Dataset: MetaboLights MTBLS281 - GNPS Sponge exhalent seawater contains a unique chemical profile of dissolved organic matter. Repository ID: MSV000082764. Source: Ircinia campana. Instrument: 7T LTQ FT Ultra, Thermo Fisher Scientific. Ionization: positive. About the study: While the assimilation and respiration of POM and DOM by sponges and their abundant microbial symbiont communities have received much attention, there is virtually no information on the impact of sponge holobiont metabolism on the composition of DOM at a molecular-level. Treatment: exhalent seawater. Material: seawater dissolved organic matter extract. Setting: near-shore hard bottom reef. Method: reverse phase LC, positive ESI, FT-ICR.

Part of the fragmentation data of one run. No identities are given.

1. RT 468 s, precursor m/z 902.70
588.308 ... 17
632.310 ... 9
858.318 ... 26
866.489 ... 17
867.458 ... 10
871.219 ... 9
871.750 ... 16
884.117 ... 100
885.037 ... 40
893.024 ... 9

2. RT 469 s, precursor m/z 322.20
208.018 ... 7
258.226 ... 7
260.265 ... 7
262.073 ... 9
276.103 ... 28
278.021 ... 12
286.117 ... 10
294.063 ... 7
304.175 ... 100
305.086 ... 16

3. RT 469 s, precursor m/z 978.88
407.453 ... 14
584.356 ... 19
890.700 ... 14
905.827 ... 15
907.119 ... 14
916.244 ... 27
934.271 ... 24
960.349 ... 100
961.163 ... 20
970.355 ... 22

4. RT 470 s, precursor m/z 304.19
190.074 ... 12
242.163 ... 11
244.178 ... 8
258.199 ... 18
259.047 ... 7
260.156 ... 29
268.067 ... 8
285.190 ... 12
286.149 ... 100
287.080 ... 23

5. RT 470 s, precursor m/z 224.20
128.063 ... 100
130.053 ... 8
206.036 ... 21

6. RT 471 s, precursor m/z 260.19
156.066 ... 100
200.081 ... 6
214.119 ... 9
215.202 ... 5
216.073 ... 9
217.206 ... 5
218.083 ... 100
232.092 ... 9
242.126 ... 48
243.102 ... 14

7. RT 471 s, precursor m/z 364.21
302.139 ... 11
304.228 ... 10
318.179 ... 37
319.218 ... 12
320.206 ... 22
328.036 ... 8
329.155 ... 8
332.121 ... 19
346.097 ... 100
347.117 ... 35

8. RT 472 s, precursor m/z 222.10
87.946 ... 26
97.928 ... 9
101.933 ... 6
115.986 ... 23
129.931 ... 37
143.896 ... 9
147.952 ... 97
179.986 ... 7
203.056 ... 7
203.989 ... 100

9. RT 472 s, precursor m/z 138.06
68.937 ... 23
81.917 ... 9
93.987 ... 7
95.888 ... 95
97.904 ... 7
102.039 ... 6
109.936 ... 100
110.939 ... 42
120.066 ... 72
120.955 ... 27

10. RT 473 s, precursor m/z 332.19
258.186 ... 6
270.200 ... 10
272.123 ... 10
286.137 ... 17
287.055 ... 8
288.115 ... 23
296.155 ... 8
304.235 ... 13
314.097 ... 100
315.156 ... 27

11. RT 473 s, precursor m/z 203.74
126.012 ... 43
143.071 ... 17
144.101 ... 10
160.115 ... 11
161.031 ... 18
161.966 ... 10
168.022 ... 21
174.988 ... 23
184.967 ... 45
186.041 ... 100

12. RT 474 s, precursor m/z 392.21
330.147 ... 9
332.254 ... 5
346.287 ... 15
348.229 ... 17
356.151 ... 11
357.198 ... 5
362.136 ... 4
374.142 ... 100
375.063 ... 20

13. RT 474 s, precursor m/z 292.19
99.938 ... 13
118.969 ... 12
146.994 ... 14
175.059 ... 11
192.991 ... 9
234.070 ... 9
246.078 ... 21
248.089 ... 11
274.164 ... 100
275.151 ... 15

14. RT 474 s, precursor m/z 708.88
629.090 ... 10
646.217 ... 16
663.038 ... 8
664.168 ... 24
665.296 ... 17
672.099 ... 15
673.199 ... 20
690.262 ... 78
691.135 ... 100
692.116 ... 11

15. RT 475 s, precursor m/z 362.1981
274.104 ... 8
302.189 ... 8
316.234 ... 13
317.128 ... 12
318.179 ... 69
319.126 ... 13
326.238 ... 10
343.063 ... 15
344.188 ... 100
345.103 ... 25

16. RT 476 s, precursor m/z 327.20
132.941 ... 78
177.031 ... 31
221.006 ... 18
239.035 ... 20
265.172 ... 14
281.136 ... 27
283.074 ... 27
291.072 ... 13
309.118 ... 100
310.131 ... 21

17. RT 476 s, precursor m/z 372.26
327.123 ... 100
328.153 ... 4
354.094 ... 27
354.990 ... 14

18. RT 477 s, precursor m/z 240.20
166.095 ... 100
222.145 ... 12

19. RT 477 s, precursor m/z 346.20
164.175 ... 7
234.094 ... 15
248.143 ... 50
284.096 ... 10
286.169 ... 7
300.179 ... 22
302.180 ... 26
310.118 ... 15
328.111 ... 100
329.100 ... 49

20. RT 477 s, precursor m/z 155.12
94.934 ... 60
96.977 ... 26
98.890 ... 14
108.911 ... 34
110.060 ... 13
113.045 ... 23
118.965 ... 14
127.030 ... 28
136.915 ... 100
138.147 ... 11

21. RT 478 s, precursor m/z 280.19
174.081 ... 5
218.185 ... 6
220.109 ... 12
234.096 ... 13
236.078 ... 10
244.053 ... 5
248.151 ... 25
252.185 ... 9
262.133 ... 100
263.052 ... 7

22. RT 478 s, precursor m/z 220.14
94.964 ... 22
137.059 ... 98
174.027 ... 19
176.040 ... 15
178.023 ... 18
189.083 ... 16
192.046 ... 20
202.039 ... 100
203.046 ... 44
205.033 ... 15

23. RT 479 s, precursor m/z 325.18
266.186 ... 31
268.142 ... 13
269.112 ... 49
279.091 ... 13
281.037 ... 12
289.074 ... 10
307.078 ... 100
307.970 ... 15
310.163 ... 37
325.179 ... 30

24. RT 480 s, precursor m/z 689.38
441.303 ... 7
609.159 ... 8
617.348 ... 8
627.319 ... 10
645.151 ... 21
653.381 ... 15
654.226 ... 10
671.147 ... 100
672.155 ... 24
679.904 ... 13

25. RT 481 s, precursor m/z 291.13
161.031 ... 32
244.126 ... 7
245.169 ... 15
246.159 ... 10
247.085 ... 30
255.107 ... 10
263.084 ... 8
272.097 ... 30
273.088 ... 100
273.987 ... 15

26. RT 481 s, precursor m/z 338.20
264.166 ... 6
276.110 ... 5
278.230 ... 7
292.100 ... 17
294.114 ... 10
302.139 ... 14
306.093 ... 6
319.203 ... 6
320.182 ... 100
321.084 ... 15

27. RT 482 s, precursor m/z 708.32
646.256 ... 10
662.225 ... 6
663.257 ... 6
664.288 ... 14
672.029 ... 15
672.962 ... 9
689.495 ... 8
690.212 ... 100
691.157 ... 15
699.249 ... 6

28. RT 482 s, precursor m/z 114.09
67.976 ... 5
68.936 ... 10
70.902 ... 6
72.880 ... 100
95.966 ... 42
96.994 ... 11

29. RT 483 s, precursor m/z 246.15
200.015 ... 6
201.983 ... 5
218.134 ... 6
228.125 ... 100
229.119 ... 5
230.962 ... 4

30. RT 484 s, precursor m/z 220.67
174.056 ... 11
175.079 ... 13
176.031 ... 9
177.113 ... 11
178.006 ... 16
191.986 ... 15
193.231 ... 11
202.125 ... 100
203.104 ... 95
204.059 ... 20

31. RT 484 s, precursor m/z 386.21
324.309 ... 7
326.170 ... 6
340.064 ... 12
341.088 ... 18
342.225 ... 17
350.109 ... 12
351.010 ... 6
358.220 ... 7
368.174 ... 100
369.080 ... 22

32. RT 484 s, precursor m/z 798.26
708.163 ... 6
716.221 ... 7
727.224 ... 10
738.075 ... 7
744.422 ... 8
754.130 ... 19
762.088 ... 13
779.544 ... 24
780.158 ... 100
781.105 ... 16

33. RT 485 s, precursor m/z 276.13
151.070 ... 12
188.079 ... 8
216.100 ... 10
230.099 ... 25
231.032 ... 8
232.124 ... 12
257.135 ... 8
258.058 ... 100
259.216 ... 9
261.167 ... 12

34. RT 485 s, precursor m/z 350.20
121.962 ... 7
288.160 ... 8
304.178 ... 20
305.199 ... 7
306.154 ... 14
314.098 ... 11
318.206 ... 5
331.191 ... 11
332.177 ... 100
333.060 ... 18

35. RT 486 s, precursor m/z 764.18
701.209 ... 10
702.233 ... 13
719.304 ... 15
720.265 ... 22
728.040 ... 17
732.690 ... 7
745.327 ... 32
746.258 ... 100
747.210 ... 13
755.056 ... 7

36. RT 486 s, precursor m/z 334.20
198.057 ... 6
236.103 ... 16
260.235 ... 10
272.084 ... 8
274.140 ... 24
288.121 ... 18
290.114 ... 17
298.230 ... 10
316.104 ... 100
317.133 ... 22

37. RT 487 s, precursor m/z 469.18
406.271 ... 7
408.295 ... 7
423.042 ... 6
424.049 ... 14
425.123 ... 13
432.191 ... 7
433.099 ... 19
450.238 ... 53
451.124 ... 100
452.170 ... 24

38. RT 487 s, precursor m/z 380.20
318.070 ... 5
320.144 ... 8
334.103 ... 12
335.228 ... 6
336.134 ... 10
344.137 ... 11
348.150 ... 5
362.144 ... 100
363.102 ... 19
380.204 ... 8

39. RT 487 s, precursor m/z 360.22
262.146 ... 13
298.141 ... 8
314.090 ... 9
315.179 ... 7
316.161 ... 17
324.068 ... 7
325.101 ... 6
341.175 ... 11
342.216 ... 100
343.106 ... 35

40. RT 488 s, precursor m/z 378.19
316.216 ... 7
318.169 ... 6
332.171 ... 13
333.161 ... 8
334.212 ... 14
342.106 ... 7
346.201 ... 5
359.258 ... 18
360.170 ... 100
361.139 ... 33

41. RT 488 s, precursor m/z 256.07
87.940 ... 23
148.017 ... 45
150.041 ... 27
162.043 ... 15
163.983 ... 16
182.039 ... 17
228.248 ... 15
237.192 ... 26
238.142 ... 100
239.108 ... 16

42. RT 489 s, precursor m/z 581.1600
518.239 ... 5
519.421 ... 5
521.229 ... 5
535.066 ... 10
536.119 ... 14
537.235 ... 14
545.011 ... 20
562.235 ... 46
563.125 ... 100
564.146 ... 31

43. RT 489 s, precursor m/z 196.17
83.899 ... 53
136.025 ... 8
150.102 ... 12
150.964 ... 7
153.953 ... 26
154.921 ... 12
161.113 ... 8
168.154 ... 14
178.065 ... 100
179.169 ... 13

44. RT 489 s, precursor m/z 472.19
410.152 ... 10
426.044 ... 11
427.168 ... 14
428.145 ... 21
429.112 ... 8
436.129 ... 17
436.978 ... 15
453.206 ... 41
454.142 ... 100
455.163 ... 40

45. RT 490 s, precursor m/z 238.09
103.873 ... 13
160.898 ... 33
163.969 ... 33
175.993 ... 70
178.097 ... 37
192.099 ... 9
194.054 ... 9
209.918 ... 7
220.131 ... 100
220.953 ... 21

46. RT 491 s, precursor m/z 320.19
258.136 ... 6
260.172 ... 11
274.101 ... 34
275.190 ... 7
276.157 ... 16
284.251 ... 5
288.097 ... 7
292.167 ... 9
302.105 ... 100
303.139 ... 16

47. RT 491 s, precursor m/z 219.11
160.024 ... 11
160.981 ... 12
173.044 ... 50
174.046 ... 12
175.028 ... 24
177.014 ... 24
189.036 ... 31
191.048 ... 19
201.104 ... 100
201.963 ... 21

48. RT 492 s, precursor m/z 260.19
156.044 ... 100
218.076 ... 32
242.080 ... 13

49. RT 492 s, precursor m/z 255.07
87.909 ... 22
130.045 ... 28
148.012 ... 100
149.028 ... 38
162.025 ... 48
163.037 ... 14
169.995 ... 17
180.062 ... 17
236.119 ... 34
236.974 ... 46

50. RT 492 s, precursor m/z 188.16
85.869 ... 10
99.942 ... 15
125.977 ... 5
131.967 ... 22
142.082 ... 100
145.863 ... 4
169.988 ... 20

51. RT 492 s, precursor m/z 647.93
568.383 ... 8
602.711 ... 9
603.234 ... 10
604.180 ... 18
611.169 ... 14
612.219 ... 18
629.235 ... 90
630.119 ... 100
631.171 ... 19
638.665 ... 7

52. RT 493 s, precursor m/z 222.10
87.923 ... 24
98.030 ... 10
116.009 ... 23
129.970 ... 34
144.038 ... 8
148.011 ... 100
176.061 ... 6
179.925 ... 12
203.079 ... 15
204.096 ... 100

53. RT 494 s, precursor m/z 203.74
125.922 ... 44
138.006 ... 9
159.187 ... 11
161.052 ... 15
161.973 ... 25
168.038 ... 20
175.077 ... 16
175.958 ... 21
184.983 ... 42
185.980 ... 100

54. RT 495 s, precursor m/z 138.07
92.066 ... 5
95.882 ... 100
96.934 ... 12
109.943 ... 33
111.145 ... 4
120.000 ... 50
121.060 ... 26
125.875 ... 8

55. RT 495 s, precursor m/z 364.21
302.143 ... 7
303.208 ... 7
304.155 ... 7
318.129 ... 23
319.162 ... 10
320.184 ... 16
328.139 ... 10
345.201 ... 21
346.215 ... 100
347.110 ... 26

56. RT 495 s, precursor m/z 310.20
248.083 ... 6
250.154 ... 10
264.089 ... 17
266.116 ... 16
274.199 ... 14
275.095 ... 6
277.993 ... 7
280.145 ... 7
292.090 ... 100
293.055 ... 7

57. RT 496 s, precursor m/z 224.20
126.020 ... 21
127.991 ... 23
148.079 ... 11
150.031 ... 28
154.157 ... 14
178.097 ... 12
182.094 ... 12
196.168 ... 14
206.005 ... 100
207.033 ... 17

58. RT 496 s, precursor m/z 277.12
161.037 ... 11
187.162 ... 12
215.027 ... 6
216.056 ... 6
231.051 ... 59
233.080 ... 17
235.064 ... 7
258.182 ... 7
259.095 ... 100
260.077 ... 9

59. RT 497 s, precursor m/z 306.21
244.125 ... 9
245.094 ... 6
246.109 ... 8
260.085 ... 21
262.167 ... 44
274.185 ... 8
278.104 ... 5
287.193 ... 5
288.112 ... 100
289.091 ... 22

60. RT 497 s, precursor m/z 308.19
192.066 ... 8
248.011 ... 7
262.130 ... 23
263.179 ... 11
264.159 ... 35
272.164 ... 25
280.079 ... 6
289.134 ... 13
290.122 ... 100
291.117 ... 12

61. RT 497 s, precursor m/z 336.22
258.208 ... 4
272.200 ... 7
274.148 ... 4
276.124 ... 6
290.094 ... 13
292.108 ... 12
300.078 ... 10
304.121 ... 9
318.120 ... 100
319.155 ... 19

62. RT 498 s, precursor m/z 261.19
156.068 ... 100
157.078 ... 40
218.114 ... 41
219.131 ... 20
246.102 ... 8

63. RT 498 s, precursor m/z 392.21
330.190 ... 14
332.157 ... 8
334.139 ... 9
346.206 ... 57
347.158 ... 11
348.181 ... 38
356.141 ... 11
360.115 ... 6
374.147 ... 100
375.162 ... 19

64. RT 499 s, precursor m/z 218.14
115.938 ... 5
156.035 ... 99
174.111 ... 100
200.014 ... 9

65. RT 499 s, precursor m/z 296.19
164.148 ... 5
234.192 ... 9
236.159 ... 52
248.995 ... 6
250.047 ... 18
252.141 ... 7
260.100 ... 11
277.214 ... 7
278.101 ... 100
279.153 ... 11

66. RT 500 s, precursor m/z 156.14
95.935 ... 19
97.017 ... 5
97.941 ... 36
110.004 ... 5
111.884 ... 7
113.877 ... 77
127.978 ... 11
138.034 ... 100

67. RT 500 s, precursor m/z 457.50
395.076 ... 11
396.158 ... 8
411.120 ... 12
412.143 ... 7
413.190 ... 16
414.165 ... 14
421.148 ... 13
422.124 ... 11
439.090 ... 100
440.142 ... 66

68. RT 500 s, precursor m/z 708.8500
646.199 ... 12
663.109 ... 10
664.278 ... 17
665.239 ... 10
672.319 ... 11
673.150 ... 13
690.261 ... 100
691.116 ... 91
692.104 ... 13
699.215 ... 8

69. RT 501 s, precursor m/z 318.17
258.121 ... 5
272.153 ... 9
274.131 ... 12
282.122 ... 16
300.156 ... 100
301.057 ... 7

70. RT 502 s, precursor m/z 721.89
642.272 ... 17
668.061 ... 13
675.071 ... 17
677.215 ... 31
678.137 ... 27
685.241 ... 18
685.901 ... 21
686.427 ... 13
703.158 ... 100
704.132 ... 92

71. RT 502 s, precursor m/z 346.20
248.117 ... 23
272.322 ... 7
284.180 ... 11
300.005 ... 15
301.158 ... 8
302.149 ... 19
310.130 ... 15
318.209 ... 8
328.142 ... 100
329.136 ... 24

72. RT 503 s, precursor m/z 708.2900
646.076 ... 16
663.180 ... 7
664.038 ... 9
664.711 ... 9
672.024 ... 18
672.976 ... 7
676.361 ... 9
690.167 ... 100
690.928 ... 23
691.498 ... 7

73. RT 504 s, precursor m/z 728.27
666.090 ... 5
674.280 ... 8
684.230 ... 17
692.051 ... 23
693.090 ... 11
697.327 ... 9
709.405 ... 8
710.174 ... 100
711.072 ... 13
718.665 ... 5

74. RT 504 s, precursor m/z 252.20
166.001 ... 11
178.042 ... 7
192.220 ... 6
194.098 ... 16
206.064 ... 8
208.161 ... 12
217.093 ... 6
224.082 ... 8
234.100 ... 100
235.099 ... 21

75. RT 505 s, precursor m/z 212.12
93.927 ... 79
118.961 ... 100
152.085 ... 23
166.010 ... 4
194.085 ... 39
195.052 ... 100

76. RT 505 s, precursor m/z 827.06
746.049 ... 10
765.117 ... 10
771.857 ... 10
782.419 ... 11
783.386 ... 24
791.372 ... 41
797.383 ... 13
808.289 ... 74
809.098 ... 100
810.077 ... 15

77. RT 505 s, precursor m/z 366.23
304.108 ... 12
305.173 ... 9
306.093 ... 9
320.109 ... 14
322.157 ... 13
330.208 ... 13
334.180 ... 7
347.243 ... 17
348.115 ... 100
349.169 ... 25

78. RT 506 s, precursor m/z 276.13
190.078 ... 14
202.115 ... 7
216.151 ... 13
230.124 ... 18
232.085 ... 23
234.101 ... 7
240.092 ... 6
248.163 ... 6
258.089 ... 100
259.193 ... 6

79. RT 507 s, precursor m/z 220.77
174.038 ... 15
175.083 ... 14
175.988 ... 20
177.002 ... 9
178.052 ... 14
192.054 ... 17
193.159 ... 10
202.072 ... 100
203.068 ... 99
204.075 ... 17

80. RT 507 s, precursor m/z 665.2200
603.198 ... 10
620.234 ... 8
621.246 ... 20
622.159 ... 8
629.016 ... 14
630.302 ... 6
633.243 ... 5
646.258 ... 23
647.115 ... 100
648.121 ... 19

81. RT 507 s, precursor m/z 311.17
134.989 ... 9
144.901 ... 6
163.010 ... 20
181.135 ... 11
265.116 ... 16
267.056 ... 12
275.069 ... 10
282.900 ... 7
293.055 ... 100
294.012 ... 20

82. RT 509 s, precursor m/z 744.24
656.307 ... 9
690.300 ... 12
698.215 ... 11
699.264 ... 12
700.180 ... 21
701.419 ... 7
708.309 ... 21
725.328 ... 26
726.228 ... 100
727.154 ... 24

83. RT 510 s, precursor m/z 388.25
342.130 ... 6
344.180 ... 11
352.991 ... 4
370.143 ... 46
371.190 ... 100

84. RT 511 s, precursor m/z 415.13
355.220 ... 6
369.154 ... 11
370.268 ... 12
371.209 ... 20
379.158 ... 13
383.228 ... 7
396.182 ... 32
397.099 ... 100
398.167 ... 30
405.913 ... 7

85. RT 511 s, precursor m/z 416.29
216.057 ... 21
370.105 ... 5
371.126 ... 100
372.197 ... 11
373.108 ... 5
380.024 ... 5
381.038 ... 5
398.145 ... 38
399.147 ... 21

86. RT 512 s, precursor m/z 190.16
119.935 ... 44
121.013 ... 28
134.034 ... 20
146.048 ... 8
147.958 ... 11
162.081 ... 16
171.971 ... 100
172.869 ... 9

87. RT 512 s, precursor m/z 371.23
132.950 ... 46
176.927 ... 41
221.017 ... 13
283.094 ... 19
326.169 ... 14
327.155 ... 32
335.098 ... 16
352.260 ... 35
353.116 ... 100
354.100 ... 41

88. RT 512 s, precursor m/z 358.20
298.131 ... 8
312.153 ... 20
313.131 ... 5
314.221 ... 20
315.230 ... 12
322.175 ... 10
323.134 ... 8
326.173 ... 11
340.089 ... 100
341.051 ... 34

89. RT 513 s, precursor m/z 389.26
329.134 ... 12
330.218 ... 8
343.204 ... 11
344.181 ... 13
345.184 ... 24
353.242 ... 11
357.208 ... 7
361.202 ... 7
371.151 ... 88
372.087 ... 100

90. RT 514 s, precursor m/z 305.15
175.073 ... 15
258.164 ... 8
259.139 ... 15
260.122 ... 9
261.151 ... 19
273.091 ... 7
277.134 ... 7
286.196 ... 24
287.040 ... 100
288.056 ... 20

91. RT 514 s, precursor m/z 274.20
211.119 ... 29
214.081 ... 12
228.095 ... 31
228.972 ... 69
229.986 ... 14
232.072 ... 8
246.055 ... 13
256.117 ... 100
257.128 ... 16
259.135 ... 10

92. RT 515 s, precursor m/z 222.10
87.947 ... 25
98.003 ... 7
115.959 ... 20
129.970 ... 32
144.048 ... 6
148.002 ... 100
161.979 ... 8
176.041 ... 6
179.994 ... 8
204.066 ... 86

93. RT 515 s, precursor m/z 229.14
183.072 ... 41
184.942 ... 5
187.085 ... 4
193.048 ... 5
201.088 ... 11
211.007 ... 100
212.140 ... 9

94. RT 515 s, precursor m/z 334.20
220.135 ... 4
234.204 ... 6
272.137 ... 6
274.182 ... 7
288.130 ... 15
290.207 ... 11
298.213 ... 9
302.088 ... 4
316.159 ... 100
317.202 ... 14

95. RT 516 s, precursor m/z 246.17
200.104 ... 19
201.080 ... 11
202.189 ... 14
204.004 ... 8
215.073 ... 61
217.127 ... 8
218.111 ... 21
228.104 ... 100
229.025 ... 78
231.128 ... 10

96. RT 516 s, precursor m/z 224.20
128.056 ... 95
130.055 ... 100
206.061 ... 6

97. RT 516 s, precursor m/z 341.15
99.942 ... 34
278.061 ... 5
295.096 ... 10
296.043 ... 100
297.205 ... 12
305.006 ... 9
309.138 ... 7
322.219 ... 17
323.059 ... 77
324.174 ... 16

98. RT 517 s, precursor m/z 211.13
94.955 ... 39
98.886 ... 21
108.941 ... 31
151.052 ... 68
151.981 ... 9
153.024 ... 77
169.016 ... 32
174.938 ... 20
193.031 ... 100
194.147 ... 9

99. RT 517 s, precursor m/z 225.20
128.072 ... 97
129.056 ... 16
130.077 ... 100
131.063 ... 16
207.053 ... 8

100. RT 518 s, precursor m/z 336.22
272.126 ... 6
274.016 ... 5
276.099 ... 8
290.087 ... 12
291.157 ... 5
292.155 ... 12
300.206 ... 9
304.119 ... 7
318.096 ... 100
319.073 ... 16
